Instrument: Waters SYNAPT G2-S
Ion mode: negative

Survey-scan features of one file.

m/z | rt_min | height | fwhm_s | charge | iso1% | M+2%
180.038 | 1.60 | 3.6e2 | 5 | - | - | -
244.083 | 1.62 | 4.7e3 | 4 | - | - | -
160.061 | 1.62 | 4.3e3 | 5 | - | - | -
116.071 | 1.62 | 2.0e3 | 3 | - | - | -
368.100 | 1.62 | 1.2e3 | 4 | - | - | -
465.091 | 1.62 | 5.7e2 | 11 | - | - | -
211.072 | 1.64 | 4.6e3 | 3 | - | - | -
160.040 | 1.64 | 3.4e3 | 4 | - | - | -
239.067 | 1.64 | 2.0e3 | 5 | - | - | -
403.017 | 1.64 | 1.8e3 | 3 | - | - | -
285.074 | 1.64 | 1.4e3 | 5 | - | - | -
757.254 | 1.64 | 1.2e3 | 7 | - | - | -
375.130 | 1.64 | 8.9e2 | 8 | - | - | -
217.976 | 1.64 | 7.4e2 | 8 | - | - | -
291.018 | 1.65 | 5.4e3 | 9 | - | - | -
250.076 | 1.65 | 4.8e3 | 5 | - | - | -
281.125 | 1.65 | 3.2e3 | 7 | - | - | -
143.035 | 1.65 | 2.9e3 | 5 | - | - | -
302.082 | 1.65 | 2.8e3 | 5 | - | - | -
329.051 | 1.65 | 2.7e3 | 5 | - | - | -
121.029 | 1.65 | 2.4e3 | 12 | - | - | -
320.092 | 1.65 | 2.3e3 | 4 | - | - | -
245.061 | 1.65 | 2.3e3 | 6 | - | - | -
642.133 | 1.65 | 2.0e3 | 5 | - | - | -
335.100 | 1.65 | 1.9e3 | 10 | - | - | -
311.125 | 1.65 | 1.7e3 | 4 | - | - | -
316.071 | 1.65 | 1.2e3 | 10 | - | - | -
360.141 | 1.65 | 1.1e3 | 7 | - | - | -
274.093 | 1.65 | 8.3e2 | 6 | - | - | -
213.040 | 1.68 | 4.6e3 | 5 | - | - | -
273.061 | 1.68 | 4.2e3 | 5 | - | - | -
435.078 | 1.68 | 3.0e3 | 7 | - | - | -
232.083 | 1.68 | 2.4e3 | 10 | - | - | -
361.115 | 1.68 | 2.4e3 | 4 | - | - | -
418.130 | 1.68 | 1.7e3 | 9 | 1 | 23 | -
356.102 | 1.68 | 1.4e3 | 10 | - | - | -
279.018 | 1.68 | 1.4e3 | 5 | - | - | -
382.119 | 1.68 | 1.3e3 | 9 | - | - | -
201.040 | 1.68 | 9.7e2 | 7 | - | - | -
264.080 | 1.68 | 9.7e2 | 6 | - | - | -
333.081 | 1.68 | 9.4e2 | 7 | - | - | -
379.034 | 1.68 | 8.6e2 | 6 | - | - | -
149.024 | 1.68 | 8.3e2 | 10 | - | - | -
226.071 | 1.68 | 7.1e2 | 6 | - | - | -
403.089 | 1.68 | 7.1e2 | 6 | - | - | -
247.082 | 1.68 | 6.9e2 | 6 | - | - | -
363.088 | 1.68 | 6.6e2 | 7 | - | - | -
285.109 | 1.68 | 6.1e2 | 8 | - | - | -
621.132 | 1.68 | 6.0e2 | 7 | - | - | -
424.038 | 1.70 | 4.5e3 | 6 | - | - | -
196.025 | 1.70 | 3.2e3 | 3 | - | - | -
262.003 | 1.70 | 3.0e3 | 7 | - | - | -
239.056 | 1.70 | 2.7e3 | 3 | - | - | -
373.115 | 1.70 | 2.6e3 | 9 | - | - | -
399.025 | 1.70 | 2.6e3 | 3 | - | - | -
421.007 | 1.70 | 1.9e3 | 3 | - | - | -
254.981 | 1.70 | 1.7e3 | 13 | - | - | -
267.054 | 1.70 | 1.4e3 | 11 | - | - | -
101.060 | 1.70 | 1.2e3 | 8 | - | - | -
145.014 | 1.70 | 1.1e3 | 20 | - | - | -
315.120 | 1.70 | 6.1e2 | 7 | - | - | -
415.089 | 1.72 | 4.5e3 | 6 | 1 | 29 | -
491.106 | 1.72 | 4.1e3 | 4 | - | - | -
248.971 | 1.72 | 3.9e3 | 4 | - | - | -
288.018 | 1.72 | 3.2e3 | 5 | - | - | -
243.135 | 1.72 | 3.0e3 | 6 | - | - | -
283.044 | 1.72 | 3.0e3 | 7 | - | - | -
115.039 | 1.72 | 2.6e3 | 5 | - | - | -
293.088 | 1.72 | 2.5e3 | 7 | - | - | -
243.992 | 1.72 | 2.4e3 | 6 | - | - | -
211.061 | 1.72 | 2.1e3 | 5 | - | - | -
308.081 | 1.72 | 1.8e3 | 6 | - | - | -
375.093 | 1.72 | 1.7e3 | 8 | - | - | -
169.014 | 1.72 | 1.4e3 | 11 | - | - | -
467.094 | 1.72 | 9.9e2 | 14 | - | - | -
387.131 | 1.72 | 8.9e2 | 6 | - | - | -
289.002 | 1.72 | 8.4e2 | 10 | - | - | -
287.125 | 1.72 | 8.3e2 | 6 | - | - | -
242.068 | 1.72 | 6.3e2 | 6 | - | - | -
230.013 | 1.73 | 4.1e3 | 4 | - | - | -
246.008 | 1.73 | 3.4e3 | 7 | - | - | -
384.094 | 1.73 | 3.4e3 | 3 | - | - | -
227.068 | 1.73 | 3.0e3 | 5 | - | - | -
339.075 | 1.73 | 2.9e3 | 5 | - | - | -
129.055 | 1.73 | 2.3e3 | 7 | - | - | -
491.141 | 1.73 | 2.2e3 | 9 | - | - | -
269.032 | 1.73 | 2.1e3 | 9 | - | - | -
351.129 | 1.73 | 1.8e3 | 8 | - | - | -
256.083 | 1.73 | 1.7e3 | 4 | - | - | -
187.061 | 1.73 | 1.7e3 | 8 | - | - | -
228.087 | 1.73 | 1.5e3 | 9 | - | - | -
535.132 | 1.73 | 1.3e3 | 5 | - | - | -
505.120 | 1.73 | 1.3e3 | 9 | - | - | -
276.019 | 1.73 | 1.3e3 | 14 | - | - | -
186.077 | 1.73 | 1.3e3 | 5 | - | - | -
267.099 | 1.73 | 1.1e3 | 6 | - | - | -
166.051 | 1.73 | 1.0e3 | 14 | - | - | -
300.157 | 1.73 | 1.0e3 | 9 | - | - | -
257.067 | 1.73 | 9.6e2 | 7 | - | - | -
363.092 | 1.73 | 9.3e2 | 9 | - | - | -
307.103 | 1.73 | 7.3e2 | 12 | - | - | -
434.074 | 1.73 | 7.1e2 | 8 | - | - | -
402.045 | 1.75 | 5.5e3 | 3 | - | - | -
347.146 | 1.75 | 4.3e3 | 8 | - | - | -
334.105 | 1.75 | 3.8e3 | 4 | - | - | -
306.065 | 1.75 | 3.0e3 | 4 | - | - | -
169.050 | 1.75 | 2.8e3 | 5 | - | - | -
400.137 | 1.75 | 2.8e3 | 3 | - | - | -
533.153 | 1.75 | 2.1e3 | 7 | - | - | -
272.060 | 1.75 | 2.1e3 | 9 | - | - | -
103.003 | 1.75 | 1.9e3 | 6 | - | - | -
246.098 | 1.75 | 1.9e3 | 5 | - | - | -
445.099 | 1.75 | 1.5e3 | 10 | - | - | -
444.063 | 1.75 | 1.3e3 | 4 | - | - | -
157.014 | 1.75 | 1.3e3 | 8 | - | - | -
271.046 | 1.75 | 1.2e3 | 12 | - | - | -
463.106 | 1.75 | 1.1e3 | 10 | - | - | -
394.081 | 1.75 | 1.1e3 | 4 | - | - | -
190.017 | 1.75 | 1.0e3 | 16 | - | - | -
281.069 | 1.75 | 8.9e2 | 7 | - | - | -
189.096 | 1.75 | 8.9e2 | 5 | - | - | -
305.045 | 1.77 | 5.2e3 | 6 | - | - | -
425.076 | 1.77 | 4.9e3 | 3 | - | - | -
317.136 | 1.77 | 4.8e3 | 4 | - | - | -
359.063 | 1.77 | 4.1e3 | 8 | - | - | -
141.019 | 1.77 | 3.9e3 | 6 | - | - | -
218.013 | 1.77 | 3.7e3 | 4 | - | - | -
377.109 | 1.77 | 2.4e3 | 9 | - | - | -
241.046 | 1.77 | 2.4e3 | 6 | - | - | -
261.056 | 1.77 | 2.3e3 | 5 | - | - | -
273.109 | 1.77 | 2.2e3 | 4 | - | - | -
222.973 | 1.77 | 2.1e3 | 5 | - | - | -
320.082 | 1.77 | 2.1e3 | 5 | - | - | -
288.109 | 1.77 | 1.5e3 | 5 | - | - | -
349.114 | 1.77 | 1.5e3 | 10 | - | - | -
287.035 | 1.77 | 1.0e3 | 16 | - | - | -
232.029 | 1.79 | 4.7e3 | 4 | - | - | -
162.023 | 1.79 | 4.3e3 | 10 | - | - | -
345.083 | 1.79 | 4.0e3 | 6 | - | - | -
260.023 | 1.79 | 3.9e3 | 6 | - | - | -
563.163 | 1.79 | 3.8e3 | 5 | - | - | -
319.062 | 1.79 | 3.3e3 | 7 | - | - | -
383.102 | 1.79 | 3.2e3 | 3 | - | - | -
323.134 | 1.79 | 3.1e3 | 5 | - | - | -
317.079 | 1.79 | 3.1e3 | 8 | - | - | -
435.025 | 1.79 | 2.8e3 | 5 | - | - | -
429.104 | 1.79 | 2.2e3 | 7 | - | - | -
150.056 | 1.79 | 2.2e3 | 8 | - | - | -
291.107 | 1.79 | 1.9e3 | 9 | - | - | -
437.040 | 1.79 | 1.8e3 | 5 | - | - | -
283.130 | 1.79 | 1.7e3 | 9 | - | - | -
307.049 | 1.79 | 1.7e3 | 13 | - | - | -
198.077 | 1.79 | 1.7e3 | 6 | - | - | -
443.122 | 1.79 | 1.6e3 | 9 | - | - | -
292.087 | 1.79 | 1.5e3 | 13 | - | - | -
393.051 | 1.79 | 1.2e3 | 8 | - | - | -
200.093 | 1.79 | 1.0e3 | 12 | - | - | -
431.121 | 1.79 | 1.0e3 | 11 | - | - | -
428.044 | 1.79 | 9.6e2 | 10 | - | - | -
496.071 | 1.79 | 9.3e2 | 4 | - | - | -
409.081 | 1.80 | 5.4e3 | 7 | - | - | -
337.029 | 1.80 | 5.1e3 | 4 | - | - | -
101.024 | 1.80 | 4.8e3 | 5 | - | - | -
304.014 | 1.80 | 4.7e3 | 5 | - | - | -
403.124 | 1.80 | 4.1e3 | 8 | - | - | -
343.104 | 1.80 | 3.4e3 | 8 | - | - | -
310.097 | 1.80 | 3.3e3 | 6 | - | - | -
351.039 | 1.80 | 2.8e3 | 4 | - | - | -
330.085 | 1.80 | 2.5e3 | 5 | - | - | -
350.056 | 1.80 | 2.2e3 | 6 | - | - | -
175.061 | 1.80 | 2.2e3 | 5 | - | - | -
314.136 | 1.80 | 1.9e3 | 8 | - | - | -
293.034 | 1.80 | 1.9e3 | 7 | - | - | -
178.984 | 1.80 | 1.7e3 | 5 | - | - | -
147.012 | 1.80 | 1.4e3 | 14 | - | - | -
195.032 | 1.80 | 1.3e3 | 4 | - | - | -
184.061 | 1.80 | 1.3e3 | 4 | - | - | -
230.104 | 1.80 | 1.2e3 | 4 | - | - | -
192.982 | 1.80 | 1.1e3 | 7 | - | - | -
211.028 | 1.80 | 1.0e3 | 4 | - | - | -
111.045 | 1.80 | 8.7e2 | 10 | - | - | -
154.051 | 1.80 | 6.6e2 | 8 | - | - | -
159.032 | 1.82 | 4.5e3 | 5 | - | - | -
165.055 | 1.82 | 4.5e3 | 5 | - | - | -
124.040 | 1.82 | 3.2e3 | 6 | - | - | -
333.029 | 1.82 | 3.0e3 | 5 | - | - | -
301.141 | 1.82 | 2.4e3 | 7 | - | - | -
202.072 | 1.82 | 2.3e3 | 4 | - | - | -
193.035 | 1.82 | 2.2e3 | 10 | - | - | -
236.060 | 1.82 | 2.0e3 | 3 | - | - | -
246.044 | 1.82 | 2.0e3 | 6 | - | - | -
193.051 | 1.82 | 1.8e3 | 10 | - | - | -
352.068 | 1.82 | 1.8e3 | 8 | - | - | -
227.056 | 1.82 | 1.5e3 | 7 | - | - | -
411.025 | 1.82 | 1.3e3 | 4 | - | - | -
196.061 | 1.82 | 1.2e3 | 5 | - | - | -
431.157 | 1.82 | 9.1e2 | 5 | - | - | -
131.035 | 1.84 | 4.7e3 | 7 | - | - | -
373.078 | 1.84 | 4.2e3 | 4 | - | - | -
215.997 | 1.84 | 3.7e3 | 5 | - | - | -
